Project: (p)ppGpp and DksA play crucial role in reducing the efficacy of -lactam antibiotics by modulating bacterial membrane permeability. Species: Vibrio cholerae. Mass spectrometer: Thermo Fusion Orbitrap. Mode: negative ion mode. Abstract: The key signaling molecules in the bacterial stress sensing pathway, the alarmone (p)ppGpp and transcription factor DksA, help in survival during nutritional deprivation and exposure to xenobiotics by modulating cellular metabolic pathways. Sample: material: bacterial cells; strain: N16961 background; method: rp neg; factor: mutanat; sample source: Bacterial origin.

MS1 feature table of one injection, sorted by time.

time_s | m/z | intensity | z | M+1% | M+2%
269 | 316.1517 | 4.4e3 | - | - | -
270 | 196.9439 | 4.0e3 | - | - | -
272 | 130.9440 | 2.5e4 | - | - | -
272 | 409.0063 | 2.4e4 | 2 | 39 | -
272 | 470.5633 | 1.2e4 | - | - | -
272 | 819.0200 | 7.8e3 | - | - | -
272 | 365.8838 | 6.3e3 | - | - | -
272 | 134.9878 | 4.8e3 | - | - | -
272 | 193.9519 | 4.5e3 | - | - | -
272 | 403.8786 | 4.1e3 | - | - | -
272 | 530.8670 | 3.4e3 | - | - | -
272 | 617.2262 | 3.2e3 | - | - | -
272 | 393.8939 | 2.8e3 | - | - | -
274 | 383.0524 | 1.4e4 | - | - | -
274 | 88.0038 | 1.1e4 | - | - | -
274 | 90.9951 | 1.0e4 | - | - | -
274 | 286.1775 | 6.9e3 | - | - | -
274 | 296.1002 | 6.5e3 | - | - | -
274 | 144.9432 | 4.6e3 | - | - | -
274 | 162.8933 | 3.9e3 | - | - | -
274 | 127.0016 | 3.8e3 | - | - | -
274 | 163.8468 | 3.6e3 | - | - | -
274 | 372.9017 | 3.2e3 | - | - | -
274 | 90.7736 | 3.1e3 | - | - | -
276 | 179.0349 | 2.5e4 | - | - | -
276 | 507.8760 | 7.0e3 | - | - | -
276 | 193.0353 | 4.5e3 | - | - | -
276 | 107.0500 | 4.4e3 | - | - | -
276 | 125.0243 | 3.8e3 | - | - | -
276 | 486.9033 | 3.8e3 | - | - | -
277 | 444.4675 | 7.0e3 | - | - | -
277 | 379.9313 | 4.7e3 | - | - | -
277 | 356.8309 | 3.3e3 | - | - | -
277 | 285.0006 | 3.3e3 | - | - | -
279 | 217.1194 | 1.9e4 | - | - | -
279 | 229.9373 | 6.5e3 | - | - | -
279 | 412.8990 | 4.3e3 | - | - | -
279 | 334.8803 | 4.2e3 | - | - | -
279 | 141.0190 | 3.2e3 | - | - | -
279 | 217.8502 | 3.0e3 | - | - | -
281 | 146.9233 | 1.9e4 | - | - | -
281 | 602.6719 | 1.5e4 | - | - | -
281 | 208.9365 | 9.7e3 | - | - | -
281 | 244.1304 | 6.9e3 | - | - | -
281 | 531.8838 | 5.5e3 | - | - | -
281 | 420.8687 | 4.2e3 | - | - | -
281 | 102.9333 | 3.8e3 | - | - | -
281 | 296.8906 | 3.4e3 | - | - | -
281 | 203.8863 | 3.1e3 | - | - | -
281 | 92.0097 | 2.9e3 | - | - | -
281 | 387.8760 | 2.8e3 | - | - | -
283 | 201.8893 | 5.7e3 | - | - | -
283 | 456.8787 | 5.6e3 | - | - | -
283 | 303.8963 | 3.9e3 | - | - | -
283 | 222.9501 | 3.8e3 | - | - | -
283 | 208.9317 | 3.7e3 | - | - | -
283 | 588.8981 | 3.4e3 | - | - | -
285 | 365.8887 | 5.9e3 | - | - | -
285 | 219.8627 | 4.1e3 | - | - | -
286 | 561.5404 | 3.0e4 | 2 | 40 | -
286 | 258.1461 | 2.0e4 | - | - | -
286 | 327.1176 | 1.0e4 | - | - | -
286 | 179.9811 | 4.7e3 | - | - | -
286 | 191.0137 | 4.1e3 | - | - | -
286 | 199.8869 | 3.6e3 | - | - | -
286 | 257.9587 | 2.9e3 | - | - | -
286 | 113.0002 | 2.7e3 | - | - | -
288 | 102.0195 | 2.5e4 | - | - | -
288 | 91.0143 | 1.8e4 | - | - | -
288 | 124.0402 | 5.5e3 | - | - | -
288 | 325.9065 | 4.3e3 | - | - | -
288 | 136.8920 | 3.9e3 | - | - | -
288 | 480.8865 | 3.3e3 | - | - | -
288 | 235.9088 | 3.3e3 | - | - | -
288 | 263.9555 | 3.2e3 | - | - | -
290 | 208.9364 | 9.1e3 | - | - | -
290 | 289.8857 | 7.5e3 | - | - | -
290 | 149.0242 | 5.1e3 | - | - | -
290 | 187.0612 | 5.1e3 | - | - | -
290 | 349.9123 | 4.5e3 | - | - | -
290 | 174.8289 | 4.2e3 | - | - | -
290 | 479.8689 | 4.0e3 | - | - | -
290 | 183.0663 | 3.4e3 | - | - | -
290 | 607.6576 | 3.1e3 | - | - | -
290 | 603.6611 | 2.8e3 | - | - | -
292 | 475.8375 | 4.4e3 | - | - | -
292 | 199.8995 | 3.7e3 | - | - | -
292 | 173.1182 | 3.6e3 | - | - | -
292 | 91.0544 | 3.5e3 | - | - | -
292 | 313.8808 | 3.1e3 | - | - | -
293 | 357.0893 | 2.5e4 | - | - | -
293 | 187.1088 | 1.2e4 | - | - | -
293 | 114.9897 | 8.4e3 | - | - | -
293 | 368.8898 | 5.9e3 | - | - | -
293 | 530.8662 | 3.9e3 | - | - | -
293 | 158.0457 | 2.7e3 | - | - | -
295 | 231.1351 | 2.2e4 | - | - | -
295 | 136.8629 | 7.3e3 | - | - | -
295 | 384.8625 | 4.3e3 | - | - | -
295 | 85.0293 | 4.0e3 | - | - | -
295 | 330.8993 | 3.8e3 | - | - | -
295 | 160.8437 | 3.2e3 | - | - | -
297 | 170.8332 | 2.0e4 | - | - | -
297 | 197.8079 | 1.9e4 | - | - | -
297 | 168.8362 | 1.7e4 | - | - | -
297 | 90.9930 | 1.7e4 | - | - | -
297 | 197.8522 | 8.4e3 | - | - | -
297 | 163.0382 | 8.1e3 | - | - | -
297 | 253.8269 | 4.7e3 | - | - | -
297 | 175.0612 | 4.6e3 | - | - | -
297 | 158.8466 | 3.3e3 | - | - | -
297 | 143.8650 | 2.9e3 | - | - | -
299 | 730.2444 | 2.4e4 | - | - | -
299 | 195.8552 | 8.0e3 | - | - | -
299 | 174.8287 | 5.2e3 | - | - | -
299 | 172.9579 | 3.8e3 | - | - | -
299 | 98.9557 | 3.5e3 | - | - | -
299 | 127.0014 | 3.4e3 | - | - | -
299 | 135.0311 | 2.5e3 | - | - | -
300 | 207.9761 | 4.5e3 | - | - | -
300 | 88.9879 | 4.0e3 | - | - | -
300 | 240.9030 | 3.9e3 | - | - | -
300 | 528.8433 | 3.3e3 | - | - | -
300 | 177.0404 | 2.8e3 | - | - | -
302 | 330.1673 | 1.3e4 | - | - | -
302 | 169.8336 | 6.3e3 | - | - | -
302 | 276.9241 | 4.3e3 | - | - | -
302 | 244.9856 | 3.9e3 | - | - | -
302 | 357.8730 | 3.8e3 | - | - | -
302 | 317.8924 | 3.6e3 | - | - | -
302 | 343.8673 | 3.6e3 | - | - | -
302 | 565.0483 | 3.4e3 | - | - | -
302 | 181.9766 | 2.8e3 | - | - | -
304 | 117.0191 | 3.1e4 | - | - | -
304 | 327.8594 | 6.5e3 | - | - | -
304 | 403.8787 | 3.6e3 | - | - | -
306 | 82.9717 | 3.3e4 | - | - | -
306 | 454.0319 | 1.3e4 | - | - | -
306 | 164.0352 | 3.8e3 | - | - | -
306 | 155.0348 | 3.0e3 | - | - | -
306 | 579.8412 | 2.7e3 | - | - | -
308 | 362.0688 | 2.9e4 | - | - | -
308 | 176.0386 | 2.8e4 | - | - | -
308 | 325.0924 | 2.7e4 | - | - | -
308 | 382.0538 | 2.5e4 | - | - | -
308 | 528.0576 | 2.2e4 | - | - | -
308 | 323.0888 | 1.9e4 | - | - | -
308 | 596.0450 | 1.2e4 | - | - | -
308 | 68.9955 | 5.1e3 | - | - | -
308 | 279.8666 | 3.2e3 | - | - | -
309 | 130.9440 | 3.2e4 | - | - | -
309 | 306.9377 | 1.5e4 | - | - | -
309 | 90.9951 | 1.1e4 | - | - | -
309 | 174.8284 | 4.2e3 | - | - | -
309 | 172.0979 | 3.7e3 | - | - | -
309 | 112.0402 | 3.6e3 | - | - | -
309 | 224.9992 | 3.0e3 | - | - | -
311 | 217.0153 | 3.1e4 | - | - | -
311 | 532.2629 | 2.8e4 | - | - | -
311 | 372.0800 | 2.2e4 | - | - | -
311 | 227.1402 | 2.2e4 | - | - | -
311 | 433.8369 | 3.7e3 | - | - | -
311 | 90.9526 | 3.2e3 | - | - | -
313 | 146.9876 | 4.2e3 | - | - | -
313 | 316.8749 | 3.8e3 | - | - | -
315 | 861.0305 | 4.4e3 | - | - | -
315 | 222.9500 | 3.7e3 | - | - | -
315 | 295.1277 | 2.8e3 | - | - | -
316 | 750.2106 | 2.7e4 | - | - | -
316 | 430.0116 | 2.0e4 | 2 | 28 | -
316 | 300.1931 | 1.4e4 | - | - | -
316 | 185.0433 | 1.4e4 | - | - | -
316 | 172.8301 | 1.3e4 | - | - | -
316 | 193.0354 | 4.6e3 | - | - | -
318 | 920.3753 | 1.9e4 | - | - | -
318 | 136.8629 | 7.1e3 | - | - | -
318 | 174.8287 | 6.0e3 | - | - | -
318 | 169.0505 | 3.8e3 | - | - | -
318 | 142.9749 | 3.7e3 | - | - | -
318 | 126.8808 | 3.7e3 | - | - | -
320 | 306.9243 | 4.7e3 | - | - | -
320 | 352.9121 | 4.4e3 | - | - | -
320 | 196.9439 | 4.2e3 | - | - | -
320 | 365.8492 | 3.4e3 | - | - | -
320 | 424.8184 | 2.7e3 | - | - | -
322 | 196.0107 | 7.2e3 | - | - | -
322 | 320.8865 | 5.4e3 | - | - | -
322 | 193.9519 | 4.9e3 | - | - | -
322 | 155.0712 | 4.7e3 | - | - | -
322 | 440.8894 | 4.6e3 | - | - | -
322 | 233.8612 | 4.5e3 | - | - | -
322 | 243.9470 | 3.1e3 | - | - | -
324 | 90.9929 | 1.5e4 | - | - | -
324 | 146.9437 | 4.0e3 | - | - | -
324 | 408.8872 | 4.0e3 | - | - | -
324 | 223.9631 | 4.0e3 | - | - | -
324 | 203.8863 | 3.6e3 | - | - | -
324 | 144.9432 | 3.5e3 | - | - | -
325 | 339.0576 | 1.7e4 | - | - | -
325 | 91.2350 | 6.0e3 | - | - | -
325 | 141.0188 | 4.0e3 | - | - | -
325 | 271.9294 | 3.7e3 | - | - | -
325 | 234.9119 | 2.9e3 | - | - | -
327 | 227.1039 | 1.1e4 | - | - | -
327 | 114.9896 | 6.7e3 | - | - | -
327 | 98.9557 | 3.4e3 | - | - | -
327 | 160.8438 | 3.3e3 | - | - | -
329 | 229.1558 | 8.3e3 | - | - | -
329 | 238.9371 | 7.3e3 | - | - | -
329 | 367.0521 | 4.4e3 | - | - | -
329 | 73.0293 | 4.3e3 | - | - | -
329 | 200.9981 | 4.2e3 | - | - | -
329 | 227.9668 | 3.7e3 | - | - | -
329 | 153.8685 | 3.4e3 | - | - | -
329 | 163.8468 | 3.1e3 | - | - | -
331 | 161.0819 | 2.7e4 | - | - | -
331 | 235.9087 | 5.9e3 | - | - | -
331 | 118.9924 | 5.4e3 | - | - | -
331 | 334.9974 | 4.4e3 | - | - | -
331 | 510.8817 | 4.0e3 | - | - | -
331 | 650.8688 | 3.9e3 | - | - | -
331 | 525.1284 | 3.8e3 | - | - | -
331 | 258.8191 | 3.0e3 | - | - | -
332 | 728.1528 | 2.8e4 | - | - | -
332 | 192.9934 | 6.4e3 | - | - | -
332 | 511.7924 | 4.9e3 | - | - | -
332 | 198.9364 | 4.1e3 | - | - | -
332 | 139.0399 | 3.0e3 | - | - | -
334 | 558.0547 | 2.6e4 | - | - | -
334 | 114.0195 | 5.5e3 | - | - | -
334 | 438.8739 | 5.1e3 | - | - | -
334 | 433.8369 | 4.9e3 | - | - | -
334 | 245.8950 | 4.7e3 | - | - | -
334 | 219.0874 | 4.6e3 | - | - | -
334 | 223.9630 | 3.7e3 | - | - | -
334 | 122.8940 | 3.4e3 | - | - | -
336 | 90.9933 | 1.1e4 | - | - | -
336 | 102.9332 | 4.6e3 | - | - | -
336 | 212.9952 | 4.4e3 | - | - | -
336 | 324.9428 | 3.7e3 | - | - | -
336 | 184.9504 | 3.0e3 | - | - | -
336 | 159.9862 | 3.0e3 | - | - | -
336 | 136.8926 | 2.9e3 | - | - | -
338 | 91.0145 | 1.6e4 | - | - | -
338 | 172.0073 | 7.7e3 | - | - | -
338 | 196.0050 | 5.6e3 | - | - | -
340 | 91.2346 | 7.1e3 | - | - | -
340 | 90.7731 | 6.8e3 | - | - | -
340 | 195.0412 | 6.2e3 | - | - | -
340 | 372.9016 | 4.9e3 | - | - | -
340 | 76.0119 | 3.0e3 | - | - | -
340 | 123.9463 | 2.8e3 | - | - | -
341 | 96.9599 | 3.2e4 | - | - | -
341 | 157.0505 | 1.1e4 | - | - | -
341 | 136.8629 | 8.4e3 | - | - | -
341 | 90.9957 | 8.4e3 | - | - | -
341 | 219.9516 | 7.0e3 | - | - | -
341 | 476.8746 | 4.8e3 | - | - | -
341 | 424.8184 | 4.1e3 | - | - | -
341 | 224.9089 | 4.0e3 | - | - | -
341 | 222.9500 | 4.0e3 | - | - | -
341 | 91.0546 | 3.3e3 | - | - | -
341 | 155.0349 | 3.0e3 | - | - | -
343 | 90.9926 | 1.7e4 | - | - | -
343 | 176.9603 | 5.4e3 | - | - | -
343 | 262.9120 | 5.1e3 | - | - | -
343 | 140.0351 | 3.4e3 | - | - | -
343 | 485.8874 | 3.3e3 | - | - | -
343 | 357.8732 | 3.2e3 | - | - | -
343 | 150.9467 | 3.2e3 | - | - | -
343 | 160.8438 | 3.0e3 | - | - | -
345 | 114.9897 | 8.3e3 | - | - | -
345 | 237.9304 | 4.9e3 | - | - | -
345 | 401.8527 | 4.2e3 | - | - | -
347 | 325.8623 | 1.6e4 | - | - | -
347 | 148.9187 | 6.9e3 | - | - | -
347 | 475.8375 | 4.7e3 | - | - | -
347 | 177.0404 | 3.6e3 | - | - | -
347 | 236.9993 | 3.3e3 | - | - | -
349 | 394.5297 | 2.5e4 | - | - | -
349 | 808.0772 | 2.1e4 | - | - | -
349 | 197.0431 | 1.9e4 | - | - | -
349 | 112.9991 | 1.5e4 | - | - | -
349 | 214.0333 | 1.0e4 | - | - | -
349 | 174.8288 | 5.6e3 | - | - | -
349 | 547.8567 | 5.1e3 | - | - | -
349 | 442.5237 | 4.3e3 | - | - | -
349 | 617.2251 | 3.6e3 | - | - | -
349 | 456.8618 | 3.3e3 | - | - | -
349 | 164.0352 | 3.1e3 | - | - | -
350 | 91.0140 | 1.4e4 | - | - | -
350 | 392.8685 | 7.7e3 | - | - | -
350 | 182.8967 | 4.1e3 | - | - | -
350 | 576.8636 | 4.0e3 | - | - | -
350 | 417.8998 | 3.5e3 | - | - | -
350 | 322.8933 | 3.0e3 | - | - | -
350 | 113.0002 | 2.8e3 | - | - | -
352 | 103.0035 | 5.5e3 | - | - | -
352 | 181.9766 | 4.6e3 | - | - | -
352 | 145.9416 | 2.9e3 | - | - | -
352 | 367.0036 | 2.8e3 | - | - | -
354 | 349.9123 | 5.6e3 | - | - | -
354 | 365.8493 | 3.8e3 | - | - | -
356 | 91.0143 | 1.5e4 | - | - | -
356 | 273.0342 | 9.5e3 | - | - | -
356 | 198.9364 | 4.1e3 | - | - | -
356 | 203.8863 | 3.9e3 | - | - | -
356 | 98.9557 | 3.4e3 | - | - | -
356 | 501.8601 | 2.8e3 | - | - | -
357 | 137.0243 | 2.7e4 | - | - | -
357 | 154.9327 | 4.6e3 | - | - | -
357 | 245.8949 | 3.2e3 | - | - | -
357 | 254.9898 | 3.1e3 | - | - | -
357 | 126.0308 | 3.0e3 | - | - | -
359 | 404.0576 | 4.6e3 | - | - | -
359 | 148.9389 | 4.0e3 | - | - | -
359 | 91.0546 | 3.1e3 | - | - | -
359 | 85.0293 | 3.0e3 | - | - | -
361 | 91.0116 | 1.2e4 | - | - | -
361 | 184.9503 | 4.4e3 | - | - | -
361 | 521.8547 | 3.3e3 | - | - | -
363 | 139.0763 | 2.4e4 | - | - | -
363 | 280.9384 | 6.9e3 | - | - | -
363 | 198.9227 | 4.3e3 | - | - | -
363 | 334.9974 | 4.1e3 | - | - | -
363 | 315.8777 | 3.6e3 | - | - | -
363 | 172.0978 | 3.0e3 | - | - | -
364 | 115.0399 | 2.1e4 | - | - | -
364 | 786.1559 | 1.5e4 | - | - | -
364 | 233.1548 | 1.1e4 | - | - | -
364 | 365.8836 | 6.4e3 | - | - | -
364 | 234.9119 | 4.1e3 | - | - | -
364 | 524.8492 | 3.8e3 | - | - | -
364 | 141.8679 | 3.4e3 | - | - | -
364 | 375.8442 | 3.0e3 | - | - | -
366 | 159.1026 | 6.9e3 | - | - | -
366 | 508.8766 | 5.1e3 | - | - | -
366 | 249.9051 | 4.4e3 | - | - | -
366 | 271.9295 | 3.4e3 | - | - | -
366 | 263.9557 | 2.9e3 | - | - | -
366 | 76.9878 | 2.6e3 | - | - | -
366 | 151.0399 | 2.5e3 | - | - | -
368 | 145.0505 | 1.8e4 | - | - | -
368 | 137.0355 | 6.2e3 | - | - | -
368 | 413.8815 | 6.0e3 | - | - | -
368 | 200.9981 | 5.9e3 | - | - | -
368 | 105.0191 | 5.1e3 | - | - | -
368 | 187.8735 | 4.5e3 | - | - | -
368 | 222.9500 | 4.2e3 | - | - | -
368 | 387.8766 | 4.2e3 | - | - | -
368 | 241.8993 | 3.5e3 | - | - | -
368 | 240.9029 | 3.1e3 | - | - | -
370 | 214.0334 | 1.5e4 | - | - | -
370 | 174.8288 | 5.6e3 | - | - | -
370 | 169.0869 | 3.5e3 | - | - | -
370 | 456.8616 | 3.0e3 | - | - | -
370 | 424.9117 | 3.0e3 | - | - | -
372 | 114.9896 | 7.9e3 | - | - | -
372 | 187.9344 | 3.7e3 | - | - | -
372 | 90.9526 | 3.6e3 | - | - | -
372 | 68.9955 | 3.4e3 | - | - | -
372 | 141.0190 | 3.3e3 | - | - | -
372 | 111.0449 | 2.8e3 | - | - | -
373 | 164.9272 | 2.3e4 | - | - | -
373 | 90.9936 | 1.4e4 | - | - | -
373 | 452.8503 | 5.6e3 | - | - | -
373 | 201.0769 | 5.4e3 | - | - | -
373 | 528.8434 | 4.2e3 | - | - | -
373 | 435.9061 | 4.0e3 | - | - | -
373 | 475.8376 | 3.5e3 | - | - | -
373 | 271.8350 | 3.0e3 | - | - | -
373 | 142.9925 | 2.7e3 | - | - | -
375 | 345.8942 | 2.8e3 | - | - | -
377 | 230.9559 | 2.2e4 | - | - | -
377 | 114.9896 | 6.6e3 | - | - | -
377 | 142.9750 | 2.9e3 | - | - | -
377 | 207.9762 | 2.9e3 | - | - | -
377 | 579.8407 | 2.6e3 | - | - | -
379 | 175.0611 | 1.9e4 | - | - | -
379 | 136.8628 | 7.0e3 | - | - | -
379 | 101.9408 | 4.6e3 | - | - | -
380 | 172.0978 | 5.0e3 | - | - | -
380 | 536.8844 | 5.0e3 | - | - | -
380 | 393.8940 | 4.4e3 | - | - | -
380 | 262.9119 | 4.3e3 | - | - | -
380 | 206.9887 | 4.2e3 | - | - | -
380 | 139.0399 | 4.0e3 | - | - | -
380 | 235.9088 | 3.5e3 | - | - | -
380 | 146.9879 | 3.4e3 | - | - | -
382 | 453.0820 | 8.3e3 | - | - | -
382 | 476.8747 | 4.4e3 | - | - | -
382 | 299.9312 | 3.6e3 | - | - | -
384 | 250.9950 | 4.1e3 | - | - | -
384 | 243.9471 | 4.0e3 | - | - | -
386 | 112.9990 | 1.5e4 | - | - | -
386 | 136.8630 | 6.7e3 | - | - | -
386 | 289.9345 | 4.1e3 | - | - | -
386 | 160.8437 | 2.8e3 | - | - | -
387 | 460.8559 | 6.4e3 | - | - | -
387 | 320.8865 | 5.0e3 | - | - | -
